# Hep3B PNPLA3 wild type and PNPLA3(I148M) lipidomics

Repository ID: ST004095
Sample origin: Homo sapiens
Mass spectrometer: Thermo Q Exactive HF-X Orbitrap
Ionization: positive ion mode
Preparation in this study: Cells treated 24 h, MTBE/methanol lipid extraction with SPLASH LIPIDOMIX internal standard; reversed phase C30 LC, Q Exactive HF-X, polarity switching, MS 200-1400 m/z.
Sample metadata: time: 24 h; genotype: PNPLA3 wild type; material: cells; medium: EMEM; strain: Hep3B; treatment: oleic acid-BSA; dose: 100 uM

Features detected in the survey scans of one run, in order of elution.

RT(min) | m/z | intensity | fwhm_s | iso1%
12.23 | 526.5191 | 6.3e5 | 6 | -
12.23 | 704.6304 | 5.9e5 | 20 | -
12.24 | 918.6064 | 2.5e6 | 6 | 67
12.24 | 641.5498 | 2.1e6 | 6 | 52
12.24 | 683.6081 | 1.5e6 | 32 | -
12.24 | 901.5800 | 1.0e6 | 6 | 51
12.24 | 592.5374 | 9.1e5 | 16 | 45
12.24 | 663.4946 | 8.8e5 | 8 | -
12.24 | 683.6569 | 6.6e5 | 24 | -
12.26 | 719.6075 | 1.3e6 | 12 | -
12.26 | 658.5404 | 1.2e6 | 8 | 49
12.26 | 311.2578 | 6.1e5 | 15 | -
12.26 | 860.5398 | 6.1e5 | 9 | -
12.27 | 839.5620 | 4.7e6 | 11 | 56
12.27 | 667.6131 | 1.9e6 | 27 | -
12.27 | 587.4641 | 8.9e5 | 14 | 42
12.27 | 688.5203 | 7.4e5 | 35 | -
12.27 | 1628.1100 | 6.0e5 | 6 | 87
12.27 | 858.5229 | 5.9e5 | 11 | -
12.27 | 743.5763 | 5.8e5 | 17 | -
12.29 | 682.6533 | 2.9e6 | 26 | -
12.29 | 684.6115 | 8.7e5 | 24 | -
12.29 | 452.3942 | 6.0e5 | 25 | -
12.29 | 852.5073 | 5.5e5 | 13 | 51
12.30 | 665.6548 | 1.8e6 | 36 | 56
12.30 | 702.6513 | 1.1e6 | 45 | -
12.30 | 657.5926 | 1.1e6 | 28 | -
12.30 | 801.6093 | 5.6e5 | 11 | -
12.32 | 703.6252 | 2.2e6 | 26 | -
12.32 | 833.6512 | 1.0e6 | 9 | 38
12.32 | 561.4482 | 6.6e5 | 6 | -
12.32 | 720.6105 | 6.3e5 | 14 | -
12.32 | 708.6087 | 6.0e5 | 13 | -
12.32 | 663.6394 | 5.6e5 | 16 | -
12.33 | 591.5345 | 2.2e6 | 15 | -
12.33 | 844.5842 | 2.0e6 | 8 | 52
12.33 | 614.4834 | 1.8e6 | 32 | -
12.33 | 658.5096 | 1.5e6 | 44 | -
12.33 | 729.6606 | 1.4e6 | 16 | -
12.33 | 742.5734 | 1.3e6 | 22 | -
12.33 | 790.5750 | 7.0e5 | 8 | -
12.33 | 707.4904 | 6.6e5 | 13 | -
12.33 | 846.6247 | 6.6e5 | 6 | -
12.33 | 810.6886 | 5.8e5 | 8 | -
12.33 | 772.6476 | 5.8e5 | 5 | -
12.34 | 745.6561 | 2.1e6 | 14 | -
12.34 | 723.6014 | 2.0e6 | 19 | 49
12.34 | 570.4572 | 1.7e6 | 45 | -
12.34 | 665.5981 | 1.3e6 | 26 | 63
12.34 | 482.4047 | 1.2e6 | 25 | 31
12.34 | 496.4205 | 8.0e5 | 35 | -
12.34 | 802.5604 | 7.2e5 | 19 | -
12.34 | 613.4797 | 7.2e5 | 6 | -
12.34 | 438.3787 | 6.9e5 | 24 | -
12.34 | 608.5245 | 5.6e5 | 9 | -
12.36 | 681.6501 | 5.2e6 | 32 | -
12.36 | 577.5188 | 2.6e6 | 12 | 45
12.36 | 707.6049 | 1.1e6 | 19 | -
12.36 | 699.6032 | 1.1e6 | 27 | -
12.36 | 644.4941 | 1.0e6 | 54 | -
12.36 | 821.5838 | 7.9e5 | 10 | -
12.37 | 274.2738 | 1.4e6 | 25 | -
12.39 | 702.6216 | 7.2e6 | 32 | -
12.39 | 512.4153 | 8.9e5 | 39 | -
12.39 | 823.5439 | 6.7e5 | 9 | -
12.40 | 586.5169 | 1.5e6 | 7 | 45
12.40 | 804.5516 | 6.2e5 | 20 | -
12.40 | 645.4974 | 5.5e5 | 6 | -
12.42 | 858.5974 | 3.6e6 | 5 | 40
12.42 | 744.5887 | 2.1e6 | 11 | 48
12.42 | 882.5980 | 1.9e6 | 5 | -
12.42 | 828.5742 | 7.2e5 | 5 | -
12.42 | 659.5131 | 5.9e5 | 20 | -
12.43 | 856.5816 | 3.1e6 | 5 | 67
12.43 | 564.5343 | 3.1e6 | 7 | -
12.43 | 780.5890 | 9.1e5 | 5 | -
12.43 | 604.5379 | 8.9e5 | 5 | -
12.43 | 824.5409 | 5.7e5 | 4 | -
12.46 | 932.6218 | 5.4e6 | 6 | 46
12.46 | 728.7832 | 4.6e6 | 8 | -
12.46 | 740.4241 | 4.6e6 | 8 | -
12.46 | 757.6206 | 3.1e6 | 7 | -
12.46 | 546.5244 | 2.8e6 | 7 | -
12.46 | 729.7750 | 2.0e6 | 6 | -
12.46 | 1466.1689 | 2.0e6 | 4 | -
12.46 | 1568.1616 | 1.8e6 | 4 | 107
12.46 | 915.5944 | 1.4e6 | 4 | -
12.48 | 655.5654 | 4.4e6 | 4 | 36
12.48 | 1570.1750 | 4.1e6 | 4 | 67
12.48 | 1516.1280 | 2.6e6 | 4 | 76
12.48 | 547.5270 | 2.2e6 | 4 | -
12.48 | 1544.1597 | 1.9e6 | 4 | 93
12.48 | 734.2028 | 1.9e6 | 4 | -
12.48 | 772.5226 | 1.8e6 | 5 | 65
12.48 | 1502.1136 | 1.4e6 | 5 | -
12.49 | 1503.1177 | 2.4e6 | 6 | -
12.49 | 798.5391 | 2.2e6 | 4 | -
12.49 | 741.4397 | 1.9e6 | 7 | -
12.49 | 744.5449 | 1.9e6 | 5 | -
12.49 | 1594.1755 | 1.9e6 | 4 | 90
12.49 | 718.5384 | 1.4e6 | 6 | -
12.51 | 1491.1848 | 2.8e6 | 6 | -
12.51 | 1528.1305 | 2.5e6 | 13 | -
12.51 | 1506.1423 | 2.1e6 | 4 | -
12.52 | 1543.1470 | 2.9e6 | 5 | -
12.52 | 1596.1913 | 2.4e6 | 6 | 102
12.52 | 1519.1473 | 2.1e6 | 9 | -
12.52 | 1495.0406 | 1.8e6 | 3 | -
12.54 | 760.4562 | 6.5e6 | 9 | 54
12.54 | 755.4780 | 5.9e6 | 11 | -
12.54 | 767.7723 | 5.6e6 | 10 | -
12.54 | 906.6054 | 4.5e6 | 7 | 66
12.54 | 761.9785 | 2.3e6 | 9 | -
12.54 | 756.4718 | 1.6e6 | 7 | -
12.55 | 795.5699 | 4.7e6 | 30 | -
12.55 | 214.4708 | 4.7e6 | 14 | -
12.55 | 761.1983 | 2.4e6 | 13 | -
12.56 | 1900.4524 | 2.6e6 | 6 | 137
12.56 | 1531.6523 | 2.2e6 | 5 | 126
12.56 | 1152.3662 | 1.8e6 | 8 | -
12.56 | 1542.1455 | 1.6e6 | 10 | -
12.58 | 771.5747 | 2.5e6 | 9 | 98
12.58 | 768.7843 | 1.7e6 | 6 | -
12.59 | 760.1998 | 5.8e6 | 12 | 43
12.59 | 1151.8660 | 3.1e6 | 7 | -
12.59 | 1529.1371 | 2.1e6 | 10 | -
12.61 | 760.9904 | 2.7e6 | 11 | -
12.62 | 214.4675 | 4.9e6 | 27 | -
12.62 | 760.4346 | 4.8e6 | 3 | -
12.62 | 760.7117 | 4.6e6 | 8 | 54
12.62 | 1581.1544 | 2.3e6 | 10 | -
12.62 | 1913.4615 | 2.0e6 | 5 | 99
12.62 | 1913.9638 | 1.9e6 | 6 | -
12.64 | 651.5345 | 3.8e6 | 9 | -
12.64 | 1545.1625 | 3.5e6 | 9 | -
12.64 | 1926.9695 | 1.9e6 | 7 | -
12.65 | 302.7912 | 2.3e6 | 30 | -
12.67 | 1578.1457 | 7.8e6 | 9 | 83
12.67 | 760.7383 | 2.2e6 | 3 | -
12.67 | 1165.3762 | 1.6e6 | 5 | -
12.68 | 1557.6647 | 2.8e6 | 8 | -
12.69 | 692.5222 | 4.8e6 | 9 | 40
12.69 | 791.6161 | 2.3e6 | 15 | -
12.69 | 1177.8816 | 2.2e6 | 11 | -
12.71 | 910.6441 | 2.5e6 | 4 | -
12.72 | 840.5745 | 6.7e6 | 10 | 68
12.72 | 787.4943 | 3.0e6 | 10 | -
12.72 | 631.5660 | 2.8e6 | 7 | -
12.74 | 781.1802 | 5.1e6 | 7 | -
12.74 | 794.1077 | 4.8e6 | 5 | -
12.74 | 786.1966 | 3.9e6 | 10 | -
12.74 | 824.5558 | 1.9e6 | 15 | -
12.75 | 908.6230 | 4.0e6 | 6 | 41
12.75 | 786.4176 | 2.6e6 | 9 | 103
12.75 | 759.6270 | 2.1e6 | 7 | -
12.75 | 1570.6747 | 1.9e6 | 6 | 189
12.77 | 1652.1755 | 2.9e6 | 4 | -
12.77 | 1570.1757 | 2.3e6 | 16 | -
12.78 | 606.5531 | 6.9e6 | 6 | -
12.78 | 1576.2069 | 3.0e6 | 13 | -
12.80 | 758.6261 | 5.8e6 | 10 | -
12.80 | 1436.0687 | 5.7e6 | 6 | 85
12.80 | 865.5792 | 4.2e6 | 6 | -
12.80 | 814.5593 | 2.8e6 | 10 | 73
12.81 | 740.5205 | 3.3e6 | 9 | -
12.81 | 1597.1971 | 2.5e6 | 14 | 71
12.87 | 1868.8951 | 2.2e6 | 5 | -
12.87 | 1889.9175 | 1.7e6 | 5 | -
12.87 | 1552.1273 | 9.5e5 | 10 | 128
12.88 | 1596.1918 | 2.9e6 | 18 | -
12.88 | 1465.0938 | 1.6e6 | 9 | -
12.88 | 744.1806 | 1.3e6 | 5 | -
12.90 | 964.9083 | 3.1e6 | 6 | -
12.90 | 1881.9012 | 1.6e6 | 3 | 131
12.90 | 830.6388 | 9.9e5 | 6 | -
12.91 | 750.5299 | 2.3e6 | 7 | -
12.91 | 1860.3757 | 1.6e6 | 3 | -
12.93 | 1510.0863 | 2.1e6 | 6 | 102
12.94 | 738.6523 | 3.9e6 | 10 | -
12.94 | 764.5423 | 3.8e6 | 12 | 53
12.94 | 866.5890 | 2.5e6 | 7 | -
12.94 | 751.5434 | 1.9e6 | 11 | -
12.95 | 1541.1231 | 1.5e6 | 8 | -
12.97 | 1580.1633 | 3.8e6 | 15 | 75
12.97 | 653.5494 | 3.5e6 | 16 | 57
12.97 | 1000.9001 | 2.3e6 | 10 | -
12.98 | 1562.1152 | 6.3e6 | 12 | 105
12.98 | 1534.0980 | 1.9e6 | 7 | 109
12.98 | 1908.3734 | 1.7e6 | 5 | -
12.98 | 732.6114 | 1.2e6 | 15 | -
13.00 | 579.5349 | 3.8e6 | 8 | 40
13.00 | 1578.1480 | 3.1e6 | 8 | 115
13.00 | 1005.8568 | 1.8e6 | 9 | 77
13.00 | 908.6214 | 1.4e6 | 9 | -
13.01 | 768.9386 | 1.6e6 | 7 | -
13.01 | 1001.9062 | 1.3e6 | 12 | -
13.03 | 1916.8916 | 9.8e5 | 8 | 116
13.04 | 963.9053 | 4.4e6 | 20 | -
13.04 | 1931.3852 | 1.7e6 | 4 | 166
13.04 | 1919.8772 | 1.4e6 | 6 | 270
13.04 | 1502.1132 | 1.3e6 | 11 | 94
13.04 | 1589.1319 | 1.1e6 | 9 | -
13.05 | 1930.8885 | 1.5e6 | 5 | -
13.05 | 852.5063 | 9.9e5 | 7 | -
13.07 | 631.5654 | 2.0e6 | 13 | -
13.07 | 806.5054 | 1.7e6 | 11 | -
13.07 | 768.1535 | 1.5e6 | 6 | -
13.07 | 783.6375 | 1.0e6 | 13 | -
13.07 | 790.6214 | 9.9e5 | 6 | -
13.08 | 820.5831 | 6.3e6 | 8 | 52
13.08 | 762.3665 | 4.3e6 | 4 | -
13.08 | 774.8151 | 3.8e6 | 4 | -
13.08 | 775.8308 | 2.6e6 | 8 | -
13.08 | 1486.0820 | 2.3e6 | 8 | 108
13.08 | 763.3556 | 1.9e6 | 4 | -
13.08 | 754.4893 | 1.8e6 | 7 | -
13.08 | 766.7543 | 1.6e6 | 6 | -
13.08 | 781.1811 | 1.2e6 | 6 | -
13.08 | 794.1049 | 1.1e6 | 17 | -
13.08 | 934.6360 | 7.4e5 | 5 | -
13.08 | 721.5486 | 7.2e5 | 12 | -
13.10 | 214.4694 | 1.5e6 | 20 | -
13.10 | 578.5218 | 8.4e5 | 17 | -
13.10 | 734.5298 | 8.2e5 | 11 | -
13.11 | 540.5342 | 1.5e6 | 6 | -
13.11 | 1545.1117 | 1.5e6 | 11 | -
13.11 | 1582.1680 | 1.4e6 | 13 | -
13.11 | 1550.1210 | 1.4e6 | 8 | -
13.13 | 777.5639 | 4.0e6 | 7 | 52
13.13 | 1584.1187 | 2.1e6 | 13 | 84
13.14 | 750.5918 | 4.6e6 | 16 | 24
13.14 | 828.5735 | 1.9e6 | 10 | 45
13.14 | 818.5789 | 1.1e6 | 18 | -
13.14 | 707.5411 | 1.0e6 | 33 | -
13.16 | 658.5402 | 4.2e6 | 11 | 44
13.16 | 786.5323 | 2.6e6 | 22 | -
13.16 | 760.5031 | 2.2e6 | 6 | -
13.16 | 339.2891 | 1.8e6 | 10 | 30
13.16 | 667.5291 | 1.6e6 | 7 | -
13.16 | 1576.1381 | 1.0e6 | 13 | 110
13.16 | 690.5131 | 9.7e5 | 7 | -
13.16 | 782.6048 | 6.9e5 | 11 | -
13.17 | 866.5894 | 3.7e6 | 11 | 63
13.17 | 832.5826 | 2.4e6 | 23 | 55
13.17 | 799.5445 | 2.1e6 | 10 | -
13.17 | 863.6345 | 2.0e6 | 28 | -
13.17 | 550.6285 | 1.8e6 | 13 | -
13.17 | 762.5272 | 1.0e6 | 25 | -
13.17 | 836.5450 | 7.0e5 | 24 | -
13.17 | 1598.2068 | 6.7e5 | 12 | -
13.19 | 706.5380 | 2.4e6 | 42 | -
13.19 | 787.6887 | 1.8e6 | 20 | -
13.19 | 1475.1023 | 9.7e5 | 7 | 74
13.19 | 737.5793 | 9.0e5 | 22 | -
13.19 | 706.4892 | 7.6e5 | 7 | -
13.20 | 824.5563 | 3.0e6 | 21 | 51
13.20 | 754.6163 | 1.6e6 | 50 | -
13.20 | 787.6718 | 1.3e6 | 16 | -
13.20 | 703.5743 | 1.2e6 | 38 | -
13.20 | 787.5351 | 1.1e6 | 18 | -
13.20 | 786.2039 | 7.9e5 | 7 | -
13.22 | 813.5463 | 1.5e6 | 12 | -
13.22 | 689.5118 | 1.4e6 | 8 | -
13.22 | 551.6315 | 1.0e6 | 12 | -
13.22 | 705.4850 | 1.0e6 | 8 | -
13.22 | 858.5965 | 9.2e5 | 8 | -
13.22 | 870.5526 | 6.6e5 | 17 | -
13.22 | 730.5372 | 6.3e5 | 20 | -
13.23 | 785.0852 | 8.1e5 | 12 | -
13.23 | 760.9809 | 5.5e5 | 5 | -
13.25 | 826.5590 | 9.3e5 | 19 | -
13.25 | 838.5575 | 7.8e5 | 42 | -
13.25 | 755.4821 | 6.3e5 | 11 | -
13.26 | 766.5354 | 5.2e6 | 9 | 47
13.26 | 1531.1511 | 2.8e6 | 10 | 56
13.26 | 1488.0988 | 2.3e6 | 6 | 90
13.26 | 830.6380 | 1.9e6 | 21 | -
13.26 | 753.5503 | 1.6e6 | 8 | -
13.26 | 1335.8510 | 9.5e5 | 6 | 108
13.26 | 551.5032 | 9.1e5 | 5 | -
13.26 | 1552.1272 | 9.0e5 | 16 | 67
13.26 | 1515.1165 | 7.4e5 | 6 | -
13.26 | 1357.8336 | 7.2e5 | 4 | -
13.26 | 828.5071 | 6.0e5 | 15 | -
13.28 | 809.6503 | 2.9e6 | 18 | -
13.28 | 566.5504 | 1.7e6 | 7 | -
13.28 | 313.2735 | 1.3e6 | 10 | -
13.28 | 1534.0976 | 1.2e6 | 8 | -
13.28 | 1506.1386 | 1.1e6 | 8 | -
13.28 | 804.6213 | 1.0e6 | 21 | -
13.28 | 1518.1470 | 8.5e5 | 8 | -
13.28 | 752.5588 | 8.3e5 | 10 | -
13.28 | 738.6505 | 6.4e5 | 9 | -
13.29 | 282.2789 | 1.5e6 | 13 | -
13.29 | 1148.7658 | 9.8e5 | 8 | 72
13.29 | 786.7587 | 7.4e5 | 9 | -
13.29 | 755.6191 | 6.6e5 | 27 | -
13.29 | 788.5202 | 5.5e5 | 9 | -
13.30 | 1482.9041 | 1.6e6 | 6 | 88
13.30 | 934.6372 | 7.2e5 | 5 | -
13.30 | 591.5343 | 7.0e5 | 8 | -
13.30 | 601.4716 | 6.4e5 | 12 | -
13.32 | 779.5638 | 2.1e6 | 9 | -
13.32 | 794.6047 | 1.5e6 | 11 | 52
13.32 | 876.5696 | 8.1e5 | 21 | -
13.32 | 839.5636 | 6.6e5 | 29 | -
13.32 | 661.5597 | 6.1e5 | 5 | -
13.32 | 809.0829 | 5.6e5 | 13 | -
13.33 | 810.6522 | 1.2e6 | 12 | -
13.33 | 841.5794 | 1.1e6 | 13 | 79
13.33 | 796.0759 | 7.1e5 | 10 | -
13.33 | 341.3050 | 6.1e5 | 13 | -
13.35 | 944.5581 | 6.9e5 | 13 | -
13.37 | 891.5955 | 3.4e6 | 6 | 50
13.37 | 913.5775 | 1.4e6 | 7 | 40
13.37 | 771.6350 | 1.4e6 | 13 | 49
13.37 | 831.6403 | 1.2e6 | 22 | -
13.38 | 818.6067 | 3.9e6 | 15 | 57
13.38 | 759.6366 | 1.5e6 | 16 | -
13.38 | 829.6785 | 1.2e6 | 11 | 50
13.38 | 799.6006 | 1.0e6 | 27 | -
13.38 | 805.6246 | 6.0e5 | 20 | -
13.39 | 1279.8247 | 3.3e6 | 7 | 61
13.39 | 745.6571 | 2.0e6 | 17 | -
13.39 | 729.6596 | 1.2e6 | 22 | -
13.41 | 793.0896 | 9.3e5 | 10 | -
13.41 | 1028.9181 | 8.7e5 | 18 | 54
13.41 | 725.6872 | 5.9e5 | 13 | -
13.42 | 756.5530 | 7.2e6 | 10 | 45
13.42 | 798.5417 | 2.6e6 | 13 | -
13.44 | 834.5977 | 4.6e6 | 42 | 49
13.44 | 1106.7558 | 2.6e6 | 6 | 57
13.44 | 805.5786 | 9.4e5 | 10 | -
13.44 | 1309.8361 | 8.4e5 | 7 | 82
13.44 | 850.5599 | 6.9e5 | 25 | -
13.44 | 1323.0421 | 6.5e5 | 7 | 103
13.46 | 767.6023 | 5.6e5 | 11 | -
13.47 | 563.4644 | 5.7e6 | 6 | 36
13.47 | 806.5687 | 2.7e6 | 9 | 58
13.47 | 1103.9399 | 2.4e6 | 5 | 64
13.47 | 579.4383 | 1.5e6 | 6 | 39
13.47 | 537.5353 | 1.4e6 | 61 | -
13.47 | 1349.0601 | 1.2e6 | 8 | 86
13.49 | 1129.9556 | 4.2e6 | 6 | 82
13.49 | 558.5093 | 2.3e6 | 6 | 45
13.49 | 523.4721 | 1.1e6 | 6 | 53
13.50 | 745.6217 | 7.4e6 | 16 | 49
13.51 | 285.2422 | 4.0e6 | 7 | 19
13.51 | 1375.0740 | 7.9e5 | 17 | 94
13.51 | 848.6179 | 7.3e5 | 15 | 52
13.53 | 1171.9446 | 8.5e5 | 6 | 62
13.53 | 986.7136 | 8.2e5 | 6 | 64
13.55 | 605.4540 | 6.4e6 | 8 | 44
13.55 | 549.4875 | 4.6e6 | 9 | 43
13.55 | 1080.7401 | 3.7e6 | 8 | 67
13.55 | 688.5509 | 1.5e6 | 6 | -
13.55 | 1151.0156 | 7.6e5 | 5 | 84
13.55 | 1097.7671 | 6.9e5 | 7 | 57
13.56 | 1205.9858 | 1.1e6 | 6 | 75
13.56 | 689.5542 | 1.1e6 | 6 | -
13.56 | 1102.7214 | 7.2e5 | 5 | -
13.58 | 1232.0025 | 1.8e6 | 10 | 84
13.58 | 617.5132 | 9.6e5 | 5 | 57
13.59 | 639.4955 | 7.1e6 | 9 | 46
13.59 | 634.5403 | 6.2e6 | 8 | 48
13.59 | 820.5836 | 5.4e6 | 8 | 53
13.59 | 655.4694 | 2.1e6 | 8 | 51
13.59 | 818.5686 | 5.9e5 | 13 | -
13.61 | 780.5541 | 1.2e6 | 37 | 53
13.61 | 934.6378 | 1.0e6 | 5 | 41
13.61 | 617.5501 | 8.1e5 | 12 | -
13.61 | 1253.8097 | 7.9e5 | 5 | -
13.61 | 850.6310 | 7.5e5 | 29 | -
13.61 | 655.5649 | 6.6e5 | 8 | -
13.62 | 863.6346 | 1.8e6 | 19 | -
13.62 | 361.2733 | 1.2e6 | 8 | -
13.62 | 625.5187 | 8.4e5 | 8 | -
13.64 | 681.4849 | 6.7e6 | 9 | 43
13.64 | 643.5292 | 3.7e6 | 8 | 46
13.64 | 1556.1624 | 9.2e5 | 8 | -
13.64 | 778.6125 | 7.6e5 | 17 | -
13.65 | 702.5424 | 5.7e6 | 10 | 32
13.65 | 797.6535 | 3.1e6 | 20 | 49
13.65 | 1258.0185 | 2.2e6 | 7 | 83
13.65 | 524.5399 | 2.0e6 | 7 | 39
13.65 | 754.5355 | 1.3e6 | 14 | 67
13.65 | 1530.1450 | 1.1e6 | 8 | 63
13.65 | 1566.1427 | 8.5e5 | 7 | -
13.65 | 1564.1304 | 7.3e5 | 7 | 67
13.65 | 653.5494 | 7.2e5 | 7 | 52
13.65 | 1570.1753 | 6.6e5 | 9 | -
13.65 | 1401.0885 | 6.2e5 | 12 | 81
13.65 | 766.5711 | 5.8e5 | 20 | -
13.67 | 792.5508 | 5.7e6 | 8 | 43
13.67 | 591.5342 | 2.6e6 | 8 | 36
13.67 | 1540.1301 | 1.9e6 | 6 | 111
13.67 | 1544.1625 | 1.1e6 | 9 | 92
13.67 | 1502.1160 | 9.5e5 | 7 | 107
13.67 | 214.4657 | 9.5e5 | 12 | -
13.67 | 780.9389 | 9.0e5 | 7 | -
